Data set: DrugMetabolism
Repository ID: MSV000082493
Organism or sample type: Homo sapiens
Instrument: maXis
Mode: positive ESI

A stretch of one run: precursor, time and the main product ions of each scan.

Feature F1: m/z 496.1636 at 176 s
94.0736|97
177.1089|120
257.1853|363
285.1920|271
285.2224|123
303.1956|1000
320.1309|266
321.0946|107
321.2110|174
322.2053|223
331.0351|100
493.8370|115
494.2679|148
496.1696|729

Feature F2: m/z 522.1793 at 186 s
153.1144|105
173.0579|109
211.0242|95
219.0475|99
304.7953|109
329.0831|109
346.1469|1000
347.1526|128
348.1499|178
350.2217|168
388.1540|158
392.9837|125
426.9937|99
451.1452|115

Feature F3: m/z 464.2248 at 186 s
122.0243|50
177.0031|56
225.1003|57
268.8651|57
288.1577|278
289.1633|75
297.1217|209
298.1311|122
347.0569|56
347.2036|59
364.9675|48
387.1978|48
461.3035|56
464.2181|1000

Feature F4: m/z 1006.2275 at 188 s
102.0586|103
385.2292|96
622.0535|96
642.6769|110
644.0125|1000
645.0138|276
692.7682|110
712.6094|113
759.0435|106
875.6348|126
938.1027|229
942.8066|150
955.4707|103
983.7258|196

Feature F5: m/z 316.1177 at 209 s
115.0474|76
116.9932|86
132.0123|98
143.0512|73
143.0937|80
150.0970|82
179.0855|80
201.0555|1000
202.0586|208
218.1080|84
266.1142|102
272.1155|73
297.1142|67
299.1196|82

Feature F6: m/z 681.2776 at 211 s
199.0136|151
299.0962|121
299.1400|793
300.1387|197
329.0455|128
392.9918|184
404.9465|134
429.1657|1000
430.1751|138
458.2903|141
546.8159|134
649.2869|190
664.3316|148
681.2811|295

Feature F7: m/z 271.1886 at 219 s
80.9481|34
201.0553|86
238.1241|34
255.1571|87
256.2650|55
271.1874|1000

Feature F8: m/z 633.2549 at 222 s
188.0678|54
205.0932|70
299.1389|485
300.1382|86
327.1363|47
353.1540|45
427.1494|76
429.1710|126
430.1750|45
516.2465|67
570.2299|47
575.2224|49
615.2488|62
633.2544|1000

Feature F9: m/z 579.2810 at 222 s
133.0233|88
215.1078|83
237.1011|90
277.8679|124
297.1237|1000
298.1299|191
366.7178|119
387.1625|106
403.2435|868
404.2531|217
451.2154|98
516.7613|98
556.0466|98
579.2756|664

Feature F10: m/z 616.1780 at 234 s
411.9760|164
455.9747|135
475.9933|234
498.1453|155
514.9451|161
525.2254|122
540.0120|217
554.0545|151
557.1562|247
558.1653|355
572.8869|122
612.9973|125
614.1826|158
616.1730|1000

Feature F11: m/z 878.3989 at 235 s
308.1251|1000
309.1273|149
326.1372|108
327.1371|22
593.2618|187
594.2661|92

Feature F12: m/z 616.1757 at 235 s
188.9786|27
208.9623|29
312.0073|27
393.9879|30
448.7980|27
477.9931|29
480.9737|31
498.1498|117
499.1474|49
557.1661|96
558.1673|83
575.0886|29
614.1750|49
616.1749|1000

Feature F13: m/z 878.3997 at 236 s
308.1259|1000
309.1286|181
310.1268|21
326.1364|96
593.2659|156
594.2688|71
595.2684|21

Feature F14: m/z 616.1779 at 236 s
206.9051|22
229.9278|30
290.0078|20
308.1247|21
498.1519|62
499.1473|28
540.0045|68
555.1625|31
557.1623|156
558.0372|23
558.1614|42
601.4260|21
614.1800|93
616.1777|1000

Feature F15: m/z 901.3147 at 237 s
245.0777|65
274.9248|61
283.1330|105
557.1583|234
614.1752|89
614.2231|105
615.1910|86
616.1778|1000
617.1749|340
617.6276|99
618.1898|219
756.8950|65
778.3304|76
901.3163|125

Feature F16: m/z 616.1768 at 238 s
216.9214|15
459.1485|15
474.5598|19
482.9882|15
495.9230|15
498.0873|15
498.1532|136
523.4849|15
557.1631|88
558.1655|56
571.9384|25
602.2198|15
614.1859|100
616.1783|1000

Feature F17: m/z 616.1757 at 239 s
267.9279|19
393.9798|32
496.3587|22
498.1517|74
499.1544|28
540.0039|25
556.9846|20
557.1625|197
558.1711|32
559.1701|56
590.9745|23
614.0474|22
614.1793|64
616.1769|1000

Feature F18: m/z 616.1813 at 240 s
80.9470|27
186.9856|24
235.9214|25
337.1106|24
387.0003|34
393.2035|34
419.3060|25
421.2773|25
475.9883|24
524.6874|23
557.1609|115
588.9736|25
614.1791|82
616.1815|1000

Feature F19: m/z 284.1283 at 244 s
82.0644|57
82.9506|60
115.0575|49
135.0454|192
155.1094|78
173.0600|148
200.9653|53
201.0542|679
202.0589|57
240.1139|60
243.1244|57
251.1081|77
262.9734|47
284.1310|1000

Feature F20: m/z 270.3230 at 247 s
169.1215|936
211.0575|1000

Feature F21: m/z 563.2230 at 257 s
147.1210|81
177.9993|102
246.8979|60
254.1916|67
292.2171|56
310.3087|62
343.2054|60
387.1916|1000
388.2023|102
405.2131|62
450.2325|54
462.9280|65
543.3322|108
561.3363|119

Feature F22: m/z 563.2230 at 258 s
198.8650|54
270.0476|54
334.2828|54
335.8287|44
366.4048|60
387.1900|1000
388.1952|258
389.2037|46
457.2481|54
465.3671|49
481.7551|55
518.0422|50
532.1946|50
563.2296|208

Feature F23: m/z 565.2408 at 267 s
177.1595|92
345.1728|173
351.1747|69
362.8028|69
389.2069|1000
390.2015|107
390.2986|115
391.3062|104
423.0247|107
462.7116|112
476.2160|104
500.3228|112
526.9826|107
565.2399|138

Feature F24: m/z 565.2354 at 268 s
184.0726|112
255.8921|89
303.3513|92
367.1175|105
369.3506|112
376.0467|135
381.9006|89
388.1956|92
389.2083|1000
390.2115|368
390.2707|102
495.2424|102
504.2454|109
565.2369|214

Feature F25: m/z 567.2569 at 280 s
120.0886|67
249.1786|75
318.8408|73
331.3047|79
387.2048|73
391.2215|1000
392.2238|275
469.8740|123
492.1910|94
508.1316|79
527.2592|81
548.2136|71
565.3879|83
567.2644|277

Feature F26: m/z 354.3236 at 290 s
89.0432|104
93.0392|122
97.1018|107
99.0605|131
117.0721|206
127.0651|104
149.0984|107
313.2926|236
331.3066|1000
332.3111|352
338.2612|128
338.3425|179
349.3048|185
354.3223|224

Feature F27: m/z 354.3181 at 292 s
75.0261|106
80.9491|122
95.0159|140
97.1003|213
113.0817|170
117.0725|140
131.0880|182
141.1104|252
293.2046|119
313.2920|185
331.3000|1000
332.3055|149
333.3114|225
352.2328|128

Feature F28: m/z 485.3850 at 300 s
123.1158|698
137.0992|830
177.1255|642
201.1294|623
221.1553|755
221.2232|604
259.1339|642
330.2423|642
331.2643|755
347.8434|887
448.3224|604
450.3318|679
482.3563|1000
483.3109|981

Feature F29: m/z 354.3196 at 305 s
77.0082|319
83.0880|137
113.0765|153
131.0896|103
161.1029|142
194.1342|121
295.2872|169
296.2491|103
303.1852|127
313.2910|145
331.3038|1000
332.3063|311
349.3138|100
354.3186|256

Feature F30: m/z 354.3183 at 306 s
95.0163|233
99.0649|204
121.0512|121
137.1277|118
147.0858|137
209.9774|131
282.0181|121
295.2891|256
307.3129|118
313.2937|323
314.3081|141
331.3060|1000
332.3078|326
354.3226|565

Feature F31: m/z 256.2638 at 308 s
102.0989|87
150.9707|81
256.2660|1000

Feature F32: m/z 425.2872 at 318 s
138.1254|89
195.1380|102
207.9900|105
213.1295|95
229.1554|73
243.0595|114
256.2318|121
311.2945|95
331.2390|124
335.0863|105
349.1785|89
405.3291|70
414.1850|70
425.2919|1000

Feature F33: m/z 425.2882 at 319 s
121.1045|97
135.0799|80
135.1193|66
195.1407|63
311.2344|83
323.8030|68
337.2190|80
347.3894|90
369.3143|117
387.3237|209
388.3691|100
405.3396|241
423.2110|68
425.2870|1000

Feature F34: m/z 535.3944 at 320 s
245.2260|101
255.1533|123
339.2475|489
340.2565|169
342.2645|99
382.2017|120
391.3560|108
419.3654|99
421.3786|123
457.3506|99
516.3727|140
531.3282|101
533.3807|564
535.3959|1000

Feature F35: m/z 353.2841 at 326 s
77.0036|287
79.0220|162
95.0196|136
95.0848|143
111.0656|159
174.9818|125
182.1619|181
205.0839|132
311.1212|128
313.1685|136
313.2889|181
331.3075|1000
349.1894|136
351.2344|125

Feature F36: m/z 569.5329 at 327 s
184.8851|24
283.2816|39
310.3251|67
311.1486|25
311.3257|24
511.3238|24
535.3274|30
549.4471|28
551.5248|107
552.5291|49
566.4398|39
566.5728|79
567.3874|56
569.5309|1000

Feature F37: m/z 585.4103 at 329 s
99.1152|77
253.2094|64
292.2051|95
299.1526|70
310.2078|89
361.2309|1000
362.2338|204
491.2600|62
547.2933|112
568.4709|69
582.4052|64
583.2637|75
583.4515|70
585.4148|883

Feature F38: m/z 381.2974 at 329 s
85.0970|69
151.1512|72
155.0217|97
185.0127|151
189.0029|82
247.0616|77
303.3011|79
338.1557|82
341.1641|92
343.2901|85
359.1866|103
363.2965|74
364.8549|100
381.3009|1000

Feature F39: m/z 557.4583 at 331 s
138.0057|107
140.0681|119
189.1653|189
191.1147|110
200.9479|131
277.1403|244
281.2451|156
302.8397|116
367.2020|110
461.3530|174
473.4059|110
503.4245|113
553.1517|128
557.4609|1000

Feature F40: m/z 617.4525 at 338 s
245.9399|61
267.9343|63
282.2527|88
299.2545|74
309.9607|70
335.2146|80
337.2343|135
455.9854|91
475.9989|98
502.3857|52
540.0067|263
567.3973|58
600.4674|62
615.4608|1000

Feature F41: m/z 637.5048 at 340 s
107.0906|100
109.0650|102
343.0026|73
359.2681|93
401.0626|70
418.2368|80
471.3467|105
523.2627|80
559.3190|75
634.4731|291
635.2476|73
635.4195|157
635.4888|241
637.4984|1000

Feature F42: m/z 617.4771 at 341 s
242.9068|45
254.9258|50
269.9336|67
281.2533|50
289.9386|77
335.2149|58
337.2341|187
413.9756|63
475.9969|50
540.0068|145
589.8512|48
615.3701|50
615.4640|791
617.4802|1000

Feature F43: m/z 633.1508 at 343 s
207.0306|52
223.0595|51
225.0543|59
300.0665|42
301.0530|58
355.0668|71
356.6762|42
357.0724|109
371.0991|49
374.0993|44
484.0363|44
578.3619|54
631.4794|68
633.1511|1000

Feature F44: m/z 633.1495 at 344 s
224.0569|28
283.0499|20
301.0573|28
331.1085|20
355.0682|42
356.0688|25
357.0638|94
358.0724|24
371.1645|20
373.0958|51
374.0983|36
446.1304|22
631.4445|40
633.1509|1000

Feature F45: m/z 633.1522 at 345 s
223.0641|68
329.2375|59
331.1044|185
332.1098|119
333.1067|57
339.1857|77
357.0628|66
372.1005|125
373.0931|182
616.4539|67
630.2330|102
631.2426|81
631.4556|139
633.1492|1000

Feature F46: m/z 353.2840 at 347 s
95.0210|750
119.0866|796
131.0876|636
147.0846|705
211.1885|773
237.0992|796
253.0049|750
279.1197|636
295.1641|750
312.3165|636
323.1522|818
331.6799|1000
349.3090|682
351.2454|727

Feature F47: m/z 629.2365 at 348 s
101.0948|46
223.0611|59
267.9954|51
331.1028|1000
331.3992|51
332.1070|188
343.1013|651
344.1215|80
355.0702|51
513.1060|55
519.3940|45
533.3218|44
555.4798|45
629.2366|487

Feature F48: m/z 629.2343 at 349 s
298.1533|128
331.1039|1000
332.1114|189
343.1030|142
345.1075|150
355.0656|192
371.0961|139
463.3730|172
591.3956|125
626.3884|169
627.3448|92
627.3946|100
627.4920|189
629.2428|333

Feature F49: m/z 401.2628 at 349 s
145.0997|84
207.1740|84
243.0648|61
271.0938|125
299.2581|61
329.2488|151
359.2337|84
368.7709|141
377.2685|90
384.3261|80
384.8106|71
399.2024|257
399.3078|109
401.2648|1000

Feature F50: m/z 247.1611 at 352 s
82.9455|81
90.9763|83
124.0890|1000
125.0944|98
134.0954|76
148.0858|138
163.9601|69
189.1143|105
203.9302|50
206.1413|102
215.1525|60
237.2744|100

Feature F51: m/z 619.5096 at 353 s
242.9225|45
269.9325|53
287.9417|65
311.9451|53
337.2363|129
339.2518|351
340.2520|67
413.9842|48
455.9878|72
475.9972|73
477.9887|66
540.0046|202
558.0158|85
617.4769|1000

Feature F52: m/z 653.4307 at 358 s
173.0136|78
181.0347|62
281.2516|76
285.0703|55
299.2571|68
373.1870|106
374.1924|121
391.1966|1000
392.1999|346
393.1922|271
394.1996|143
407.1940|75
491.6931|68
621.4484|88

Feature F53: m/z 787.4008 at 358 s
80.9490|89
135.0208|70
184.0730|193
185.0818|92
339.2399|79
339.2632|90
617.4731|112
618.4528|95
619.4913|1000
620.4894|432
621.4960|137
662.4553|67
663.4509|147
665.4390|82

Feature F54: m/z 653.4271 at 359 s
157.0133|121
218.1615|125
281.2482|117
371.1702|119
373.1870|291
375.1824|213
389.1869|167
390.1853|121
391.2002|1000
392.2000|372
393.1933|785
617.4199|119
651.4152|169
653.4335|711

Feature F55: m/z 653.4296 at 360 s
215.0364|111
373.1886|490
375.1906|133
389.1938|78
391.1991|1000
392.2053|129
393.1983|291
395.1953|113
475.3181|86
538.5466|90
611.2985|82
619.4234|76
639.2124|76
653.4227|453

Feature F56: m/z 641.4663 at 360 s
232.1378|61
293.1669|59
311.2930|55
342.7476|71
361.2281|460
404.8278|61
412.8679|65
434.3679|73
443.2479|69
623.5578|63
638.6263|57
639.3439|95
639.4645|65
641.4720|1000

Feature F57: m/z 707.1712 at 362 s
90.9764|66
162.0094|93
184.0759|62
357.0699|147
373.1025|74
404.9122|64
431.1062|74
439.3392|60
445.1298|66
449.1238|72
634.4134|72
643.4149|74
705.3777|85
707.1711|1000

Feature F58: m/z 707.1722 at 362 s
114.0676|23
223.0658|26
224.0607|27
299.0573|24
355.0697|27
357.0673|60
371.1040|41
372.1057|32
373.1064|54
431.0858|28
432.0787|29
446.1341|27
447.1183|36
707.1709|1000

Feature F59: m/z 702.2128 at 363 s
223.0639|390
266.9996|224
281.0503|211
342.0178|206
355.0685|1000
356.0714|379
371.1017|747
372.1013|520
373.1010|246
429.0875|279
430.0907|287
445.1214|471
446.1225|208
663.4483|271

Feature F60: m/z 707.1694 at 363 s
150.0473|18
282.0591|17
286.0060|20
355.0661|18
356.0732|34
357.0724|47
371.0979|33
372.1049|40
373.1000|46
429.0944|18
431.0824|26
447.1126|25
448.1136|30
707.1693|1000

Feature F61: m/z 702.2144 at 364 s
223.0632|383
281.0510|174
297.0822|153
299.0607|376
355.0684|820
356.0738|315
359.0252|233
371.1019|1000
372.0981|218
373.0787|159
429.0898|437
445.1228|213
446.1243|157
663.4637|193

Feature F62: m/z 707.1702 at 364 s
223.0651|42
225.0405|49
251.0821|27
281.0501|32
300.0674|27
355.0656|41
356.0767|109
429.0909|26
446.1250|55
447.1347|42
448.1198|28
642.4817|32
664.4512|27
707.1683|1000

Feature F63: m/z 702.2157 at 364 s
223.0618|435
281.0518|427
299.0627|217
311.1669|217
355.0670|542
356.0689|634
357.0694|393
359.0269|241
371.1020|1000
372.0959|197
429.0864|383
619.4957|183
663.4591|634
664.4459|338

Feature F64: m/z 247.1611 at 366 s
80.9490|36
124.0872|1000
125.0903|213
148.0873|80
165.1102|44
189.1157|46
206.0949|54
206.1466|61
219.9223|34

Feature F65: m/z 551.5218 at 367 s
118.8825|361
224.9787|315
240.9641|306
271.1049|435
282.2814|361
296.2720|398
297.2588|361
299.3069|333
315.1132|315
375.0541|333
386.3383|324
440.7885|306
549.3828|574
551.5177|1000

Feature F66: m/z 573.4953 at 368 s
155.1078|101
173.1300|104
238.9729|107
307.2715|104
349.7751|95
419.3865|95
441.2866|117
446.9095|120
481.2767|104
518.3330|101
541.4475|110
559.4640|139
571.4285|148
573.5002|1000

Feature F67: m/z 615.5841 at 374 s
173.1530|107
181.1177|124
282.8172|107
283.0391|127
294.2866|124
339.2480|401
342.7818|137
444.9503|107
459.8765|124
557.2002|134
559.5200|144
576.5773|97
582.3119|114
615.5877|1000

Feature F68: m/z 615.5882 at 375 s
80.9507|108
262.1509|78
311.2262|70
321.2334|105
337.1657|94
337.2388|83
384.8362|91
388.3362|75
414.9642|70
559.5493|70
577.4294|70
599.4680|78
612.2006|89
615.5836|1000

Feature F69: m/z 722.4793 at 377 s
147.0767|39
225.1058|35
408.8475|48
433.1834|34
441.3006|46
551.3385|72
607.3900|96
608.4059|57
661.1937|40
663.4515|202
664.4565|294
685.4390|1000
686.4344|500
705.4794|57

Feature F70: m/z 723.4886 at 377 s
495.2621|42
496.2676|26
551.3283|70
552.3345|49
607.3975|56
608.3925|26
663.4550|175
664.4525|84
665.4564|21
685.4373|1000
686.4403|358
687.4401|66

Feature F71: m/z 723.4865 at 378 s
384.1382|21
439.2073|60
495.2634|68
551.3386|91
552.3321|22
607.3895|94
608.3906|56
663.4551|266
664.4651|84
685.4333|1000
686.4365|381
687.4507|32

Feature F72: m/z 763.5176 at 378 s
98.0745|69
101.0705|1000
118.9710|122
206.8958|89
284.8148|108
296.8695|89
355.2820|83
374.3503|94
437.0705|108
473.2217|72
544.7578|69
591.3061|69
599.4299|89
761.4562|78

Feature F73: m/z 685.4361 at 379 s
665.4662|6
685.4362|1000

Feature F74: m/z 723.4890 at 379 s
495.2650|37
496.2668|29
551.3324|57
552.3294|31
607.3920|101
608.3973|36
663.4548|185
664.4626|101
665.4587|33
685.4352|1000
686.4413|292
687.4438|50

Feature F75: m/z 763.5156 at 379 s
100.1150|111
101.0714|1000
102.0748|235
242.9934|38
284.9583|46
337.1755|41
401.1763|34
409.0075|42
449.0271|39
495.2567|35
500.3308|46
559.5108|37
645.4467|34
760.0309|49

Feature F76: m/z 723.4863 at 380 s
439.2032|32
495.2601|43
551.3295|76
607.3942|76
608.3918|51
663.4560|198
664.4576|75
665.4651|29
685.4363|1000
686.4385|283
687.4432|42

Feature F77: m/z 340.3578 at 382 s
80.9507|183
111.1196|101
121.1037|111
177.0850|98
183.0468|160
184.1691|85
200.9970|85
266.2841|111
296.3311|114
321.3280|111
334.2139|83
336.1041|93
338.3410|256
340.3600|1000

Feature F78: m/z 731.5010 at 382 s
327.9456|34
495.2210|39
563.4680|32
607.4241|33
608.3831|56
627.8128|33
665.5402|32
685.4370|65
686.4348|345
687.4443|1000
688.4560|232
692.9085|40
728.4757|33
729.4195|33

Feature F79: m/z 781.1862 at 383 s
282.0456|46
298.0797|44
301.0593|69
355.0661|81
356.0669|44
371.1094|81
372.0970|100
373.1007|109
429.0850|60
430.0914|54
431.0911|54
504.1116|63
778.2130|49
781.1840|1000

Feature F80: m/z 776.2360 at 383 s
223.0648|182
267.0040|134
281.0537|226
297.0785|159
299.0619|311
341.0187|136
355.0700|743
356.0681|281
371.0952|1000
372.1065|245
373.0960|225
429.0941|198
445.1272|287
503.1154|187

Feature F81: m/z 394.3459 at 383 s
80.9475|108
192.9881|123
242.8437|66
310.9367|114
322.2562|108
337.1061|75
350.9576|60
355.8187|111
379.3185|141
394.3444|1000

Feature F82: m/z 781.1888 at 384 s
223.0644|99
355.0698|92
356.0670|69
357.0689|58
371.1032|87
372.0989|105
373.0990|153
429.0886|70
430.0963|45
445.1227|65
446.1211|71
447.1193|66
663.4577|36
781.1891|1000

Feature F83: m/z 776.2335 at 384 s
223.0632|299
281.0510|234
299.0632|271
341.0202|219
355.0708|1000
356.0683|337
357.0667|293
359.0304|264
371.1019|952
372.1040|372
373.1017|246
429.0922|380
445.1151|465
446.1247|207

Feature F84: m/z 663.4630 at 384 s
230.9660|40
251.0493|58
383.1385|228
439.0228|40
439.2056|265
495.2675|645
496.2675|262
551.3274|700
552.3333|223
607.3905|877
608.3922|182
609.4004|148
625.4802|40
663.4571|1000

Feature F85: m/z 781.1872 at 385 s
223.0628|57
297.0791|49
299.0663|59
300.0609|70
355.0714|129
357.0699|73
371.1021|80
372.1040|114
373.1028|74
429.0861|50
431.0904|50
446.1230|48
447.1185|48
781.1866|1000

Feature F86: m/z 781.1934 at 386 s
298.0765|44
355.0651|59
356.0722|93
357.0670|78
359.0224|45
371.1022|77
372.1030|184
373.0970|99
415.0500|42
432.0830|54
445.1261|48
447.1194|51
551.3265|39
781.1888|1000

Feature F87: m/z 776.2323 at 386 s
223.0655|353
268.9972|209
281.0518|264
297.0862|338
298.0837|206
299.0648|289
355.0691|748
371.1007|1000
373.1031|221
374.1043|221
429.0883|287
445.1236|304
446.1177|249
503.1054|232

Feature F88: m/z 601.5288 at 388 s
197.0040|107
206.8899|73
248.8630|73
311.1806|107
329.1778|90
337.1675|112
419.0801|112
456.8000|83
498.7083|83
560.6920|81
561.4951|76
598.4113|98
599.4146|98
601.5310|1000

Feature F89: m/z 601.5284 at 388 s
179.0009|66
245.9548|84
256.8163|70
265.0705|128
267.0872|66
281.1057|86
296.8655|75
305.1503|66
317.2261|75
333.1811|123
424.8191|70
483.1953|64
485.1431|68
601.5285|1000

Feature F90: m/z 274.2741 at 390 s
80.9516|66
107.9671|90
142.0767|59
173.9375|66
234.9806|38
254.2522|87
256.2688|130
274.2732|1000

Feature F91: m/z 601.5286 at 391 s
194.0008|115
197.0154|108
257.8831|166
282.8417|139
313.1081|108
362.7903|119
397.7126|102
407.2607|132
459.3453|102
468.7329|108
541.9435|142
561.2285|139
599.4113|207
601.5287|1000
